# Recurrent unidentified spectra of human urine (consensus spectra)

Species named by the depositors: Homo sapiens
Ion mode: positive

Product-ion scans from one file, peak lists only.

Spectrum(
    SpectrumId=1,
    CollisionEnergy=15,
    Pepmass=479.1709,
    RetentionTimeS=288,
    mz_values=[114.066, 399.027, 303.047, 400.033, 355.038, 479.166, 403.951, 461.117, 418.045, 381.017, 343.347, 309.320, 415.924, 282.698, 227.186, 226.835, 442.678, 398.018],
    intensity_values=[100, 35, 14, 10, 7, 4, 3, 3, 2, 2, 2, 2, 2, 2, 2, 2, 2, 2]
)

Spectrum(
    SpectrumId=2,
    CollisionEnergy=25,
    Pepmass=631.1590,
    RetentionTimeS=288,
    mz_values=[238.070, 208.060, 340.063, 162.021, 256.081, 274.092, 226.070, 130.049, 220.060, 303.046, 213.123, 406.074, 547.117, 237.036, 176.070, 194.081, 239.074, 177.033],
    intensity_values=[100, 85, 74, 50, 42, 32, 22, 21, 18, 16, 15, 10, 10, 10, 8, 7, 7, 6]
)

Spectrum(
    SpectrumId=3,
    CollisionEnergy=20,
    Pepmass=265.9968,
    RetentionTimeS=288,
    mz_values=[242.980, 224.001, 241.027, 196.975, 214.985, 265.997, 252.976, 195.006, 195.991, 242.012, 127.112, 220.051, 184.006, 248.997, 223.001, 166.979, 58.065, 224.971],
    intensity_values=[100, 27, 16, 16, 8, 7, 6, 5, 5, 5, 4, 4, 3, 2, 2, 2, 2, 2]
)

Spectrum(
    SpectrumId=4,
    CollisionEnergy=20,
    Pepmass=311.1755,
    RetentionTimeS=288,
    mz_values=[311.175, 209.070, 293.081, 214.964, 232.975, 293.165, 116.070, 61.038, 288.900, 118.085, 101.059, 255.076, 237.066, 288.053, 148.075, 265.129],
    intensity_values=[100, 3, 3, 2, 1, 1, 1, 1, 1, 1, 1, 1, 1, 1, 1, 1]
)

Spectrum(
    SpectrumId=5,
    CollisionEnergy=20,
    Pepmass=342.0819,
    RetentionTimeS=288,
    mz_values=[167.053, 166.050, 320.937, 127.123, 114.066, 194.974, 264.007],
    intensity_values=[100, 84, 2, 2, 1, 1, 1]
)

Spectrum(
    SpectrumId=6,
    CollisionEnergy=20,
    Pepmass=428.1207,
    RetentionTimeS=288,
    mz_values=[428.123, 233.070, 354.029, 252.018, 270.029, 251.080, 359.091, 385.071, 372.039, 234.007, 121.029, 377.102, 403.082, 207.054, 208.029, 226.039, 252.123, 328.049],
    intensity_values=[100, 45, 19, 15, 11, 10, 10, 4, 4, 2, 2, 1, 1, 1, 1, 1, 1, 1]
)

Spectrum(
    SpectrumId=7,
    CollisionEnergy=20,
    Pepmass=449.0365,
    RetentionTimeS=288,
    mz_values=[361.054, 405.048, 423.059, 392.016, 304.027, 374.006, 387.037, 273.113, 441.069, 285.018, 195.123, 421.046, 360.052, 239.012, 121.029, 253.038, 359.035, 403.034],
    intensity_values=[100, 94, 79, 35, 33, 21, 21, 19, 17, 14, 11, 11, 10, 10, 9, 9, 8, 7]
)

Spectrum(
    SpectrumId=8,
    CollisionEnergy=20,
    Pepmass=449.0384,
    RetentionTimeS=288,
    mz_values=[406.047, 424.061, 349.024, 178.225, 404.030, 274.071, 121.029, 319.059, 393.018, 255.036, 274.107, 375.005, 442.069, 422.043, 329.079, 388.038, 388.422, 322.254],
    intensity_values=[100, 32, 28, 18, 17, 17, 16, 15, 15, 14, 13, 13, 12, 11, 10, 10, 9, 8]
)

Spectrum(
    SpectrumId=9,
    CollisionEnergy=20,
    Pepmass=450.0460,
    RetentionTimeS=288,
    mz_values=[450.045, 406.045, 367.053, 422.049, 274.071, 424.062, 136.061, 319.058, 274.107, 329.082, 361.064, 121.029, 197.066, 258.868, 60.028, 301.047, 70.916, 145.131],
    intensity_values=[100, 6, 2, 2, 2, 2, 2, 2, 1, 1, 1, 1, 1, 1, 1, 1, 1, 1]
)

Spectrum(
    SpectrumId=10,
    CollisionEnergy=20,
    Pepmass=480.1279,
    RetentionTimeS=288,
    mz_values=[480.127, 365.102, 303.086, 383.113, 285.076, 121.028, 405.097, 436.119, 304.117, 400.031, 391.000, 340.717, 286.139, 95.896, 252.294, 367.264, 321.099, 152.833],
    intensity_values=[100, 75, 69, 38, 28, 9, 6, 6, 5, 4, 4, 4, 4, 4, 4, 3, 3, 3]
)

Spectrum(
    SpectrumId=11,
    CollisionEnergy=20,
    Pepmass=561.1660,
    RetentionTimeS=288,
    mz_values=[350.089, 349.086, 208.043, 209.047, 114.001, 351.081, 367.116, 160.043, 366.112, 210.039, 368.116, 322.092, 306.100, 211.072, 234.022, 414.088, 514.765, 549.872],
    intensity_values=[100, 62, 45, 28, 24, 20, 11, 10, 7, 5, 5, 4, 4, 4, 4, 4, 3, 3]
)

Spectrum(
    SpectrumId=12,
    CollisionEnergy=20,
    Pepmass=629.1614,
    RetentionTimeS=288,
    mz_values=[569.129, 449.087, 178.228, 408.060, 366.051, 588.102, 418.069, 436.077, 400.036, 587.140, 170.185, 132.044, 526.399, 138.055, 117.014, 480.844, 301.671, 306.322],
    intensity_values=[100, 17, 9, 8, 7, 6, 5, 5, 5, 4, 4, 4, 4, 4, 4, 4, 3, 3]
)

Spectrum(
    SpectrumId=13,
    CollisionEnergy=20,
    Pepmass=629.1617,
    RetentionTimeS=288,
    mz_values=[569.130, 449.087, 349.086, 366.050, 587.141, 208.043, 408.059, 418.067, 114.001, 476.860, 465.078, 72.080, 384.062, 585.487, 443.176, 436.079, 98.120, 321.017],
    intensity_values=[100, 15, 13, 11, 7, 6, 6, 4, 4, 3, 3, 3, 3, 3, 3, 3, 3, 2]
)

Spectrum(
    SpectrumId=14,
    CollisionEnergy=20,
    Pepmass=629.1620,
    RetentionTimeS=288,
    mz_values=[569.129, 449.088, 178.225, 587.140, 132.044, 366.049, 408.060, 418.066, 204.087, 186.077, 197.067, 51.005, 106.901, 373.391, 569.181, 135.039, 407.907, 609.591],
    intensity_values=[100, 17, 12, 9, 8, 8, 8, 5, 5, 4, 4, 4, 4, 4, 4, 4, 4, 4]
)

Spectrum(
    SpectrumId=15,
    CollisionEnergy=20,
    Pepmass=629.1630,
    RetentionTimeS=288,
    mz_values=[569.130, 449.089, 349.086, 587.142, 408.061, 122.060, 366.050, 59.078, 422.508, 388.095, 418.067, 239.009, 522.757, 614.887, 71.002, 342.241, 338.664, 249.305],
    intensity_values=[100, 19, 15, 12, 7, 7, 7, 6, 6, 6, 6, 6, 6, 6, 6, 6, 5, 5]
)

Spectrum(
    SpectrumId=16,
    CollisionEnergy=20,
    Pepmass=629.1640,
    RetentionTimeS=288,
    mz_values=[569.131, 449.089, 587.140, 349.087, 366.052, 122.061, 408.062, 423.027, 536.292, 166.206, 483.140, 251.962, 145.870, 68.035, 339.238, 105.074, 567.344, 580.340],
    intensity_values=[100, 15, 12, 12, 11, 11, 8, 7, 7, 7, 7, 7, 6, 6, 6, 6, 6, 6]
)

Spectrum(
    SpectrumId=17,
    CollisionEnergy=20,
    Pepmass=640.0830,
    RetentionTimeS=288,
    mz_values=[357.053, 445.033, 401.042, 370.000, 559.994, 267.991, 373.043, 121.028, 218.042, 240.024, 178.049, 529.964, 572.826, 238.265, 352.192, 131.958, 611.846, 237.164],
    intensity_values=[100, 56, 18, 13, 11, 9, 7, 5, 5, 4, 4, 4, 4, 4, 3, 3, 3, 3]
)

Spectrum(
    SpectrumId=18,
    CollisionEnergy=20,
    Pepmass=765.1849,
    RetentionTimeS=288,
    mz_values=[569.130, 449.088, 132.044, 366.050, 408.061, 178.227, 587.143, 570.133, 418.066, 436.078, 407.078, 652.390, 562.526, 138.912, 524.225, 77.983, 336.698, 206.982],
    intensity_values=[100, 18, 10, 9, 8, 8, 8, 6, 5, 4, 3, 3, 3, 3, 3, 3, 3, 3]
)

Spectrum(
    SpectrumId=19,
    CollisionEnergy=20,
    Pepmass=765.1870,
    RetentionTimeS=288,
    mz_values=[569.129, 132.044, 449.087, 570.133, 366.050, 178.226, 418.067, 384.062, 587.138, 557.370, 659.893, 216.209, 576.138, 240.023, 174.052, 526.346, 725.858, 334.921],
    intensity_values=[100, 19, 17, 16, 14, 12, 11, 7, 6, 5, 5, 5, 5, 5, 5, 4, 4, 4]
)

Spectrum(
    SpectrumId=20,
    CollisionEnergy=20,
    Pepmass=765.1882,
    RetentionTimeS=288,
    mz_values=[569.129, 449.087, 132.044, 178.227, 570.132, 587.139, 418.067, 366.050, 408.060, 410.981, 83.013, 219.047, 551.473, 218.042, 81.901, 436.935, 373.079, 76.911],
    intensity_values=[100, 21, 14, 14, 13, 11, 10, 9, 7, 5, 5, 5, 5, 5, 5, 5, 5, 5]
)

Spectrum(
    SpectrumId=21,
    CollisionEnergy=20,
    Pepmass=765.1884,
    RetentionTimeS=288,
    mz_values=[569.129, 449.088, 366.049, 418.066, 132.044, 570.133, 408.060, 587.141, 436.077, 151.970, 416.735, 185.030, 683.396, 260.062, 548.987, 637.959, 112.994, 733.135],
    intensity_values=[100, 20, 13, 12, 10, 9, 8, 8, 6, 4, 4, 3, 3, 3, 3, 3, 3, 3]
)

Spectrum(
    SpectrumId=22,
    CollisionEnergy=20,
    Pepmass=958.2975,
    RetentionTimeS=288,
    mz_values=[271.075, 447.107, 204.087, 186.076, 218.043, 126.055, 182.027, 366.140, 242.995, 132.045, 680.494, 208.043, 558.557, 225.070, 343.401, 609.160, 436.080, 582.021],
    intensity_values=[100, 51, 27, 7, 4, 4, 4, 3, 3, 3, 3, 3, 3, 3, 2, 2, 2, 2]
)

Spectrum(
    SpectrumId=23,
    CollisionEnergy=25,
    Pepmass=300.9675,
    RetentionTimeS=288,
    mz_values=[221.011, 203.000, 221.096, 130.979, 180.894, 148.989, 222.014, 85.028, 283.061, 127.039, 133.966, 265.050, 221.994, 175.005, 277.052, 158.002, 161.985, 203.023],
    intensity_values=[100, 35, 24, 21, 10, 6, 5, 5, 4, 3, 2, 2, 2, 2, 2, 2, 2, 2]
)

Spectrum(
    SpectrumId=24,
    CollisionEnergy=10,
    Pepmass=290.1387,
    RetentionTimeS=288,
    mz_values=[290.139, 168.102, 267.991],
    intensity_values=[100, 3, 1]
)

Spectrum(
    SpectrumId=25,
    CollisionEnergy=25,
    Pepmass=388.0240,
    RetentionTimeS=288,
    mz_values=[303.980, 285.970, 327.991, 346.002, 282.040, 304.964, 264.029, 240.018, 266.045, 211.164, 222.007, 267.006, 210.160, 364.013, 248.035, 322.974, 242.010, 267.959],
    intensity_values=[100, 76, 61, 56, 32, 26, 23, 21, 16, 13, 13, 12, 11, 11, 11, 9, 9, 8]
)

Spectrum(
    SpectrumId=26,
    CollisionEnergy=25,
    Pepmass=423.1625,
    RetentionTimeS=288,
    mz_values=[423.163, 201.123, 283.060, 178.229, 231.073, 61.039, 307.071, 269.039, 86.096, 247.128, 85.028, 176.992, 364.102, 109.070, 58.064, 248.127],
    intensity_values=[100, 6, 5, 5, 4, 3, 3, 3, 3, 2, 2, 1, 1, 1, 1, 1]
)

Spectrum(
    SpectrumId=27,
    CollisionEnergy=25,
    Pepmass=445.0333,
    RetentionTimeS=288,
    mz_values=[371.007, 402.049, 358.056, 384.039, 134.060, 402.109, 389.018, 327.015, 376.066, 420.061, 121.029, 270.097, 357.054, 252.018, 301.034, 270.028, 326.014, 420.119],
    intensity_values=[100, 68, 53, 35, 25, 22, 14, 11, 10, 10, 6, 6, 6, 4, 4, 4, 3, 3]
)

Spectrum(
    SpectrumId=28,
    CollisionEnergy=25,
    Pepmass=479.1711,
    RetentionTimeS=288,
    mz_values=[114.066, 303.047, 355.038, 400.034, 257.041, 213.999, 303.095, 399.027, 121.028, 303.190, 327.043, 184.042, 337.028, 418.046, 186.091, 381.017, 132.045, 456.122],
    intensity_values=[100, 17, 11, 7, 6, 5, 5, 4, 3, 3, 3, 2, 2, 2, 2, 2, 2, 2]
)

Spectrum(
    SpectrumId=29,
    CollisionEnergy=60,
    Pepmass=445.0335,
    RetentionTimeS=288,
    mz_values=[134.060, 121.029, 224.001, 192.958, 205.990, 166.979, 225.004, 135.063, 122.032, 226.038, 197.012, 213.991, 119.037, 287.008, 268.998, 167.982, 241.002, 107.049],
    intensity_values=[100, 38, 22, 19, 19, 15, 15, 12, 9, 8, 7, 7, 6, 6, 5, 5, 5, 5]
)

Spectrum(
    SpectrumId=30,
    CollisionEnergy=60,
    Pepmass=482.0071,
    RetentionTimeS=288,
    mz_values=[197.012, 179.002, 226.039, 208.028, 121.029, 199.028, 181.017, 243.018, 258.958, 215.023, 160.991, 164.986, 276.968, 56.965, 244.049, 252.018, 261.028, 182.997],
    intensity_values=[100, 66, 60, 39, 29, 17, 13, 12, 11, 9, 9, 8, 7, 7, 7, 6, 6, 5]
)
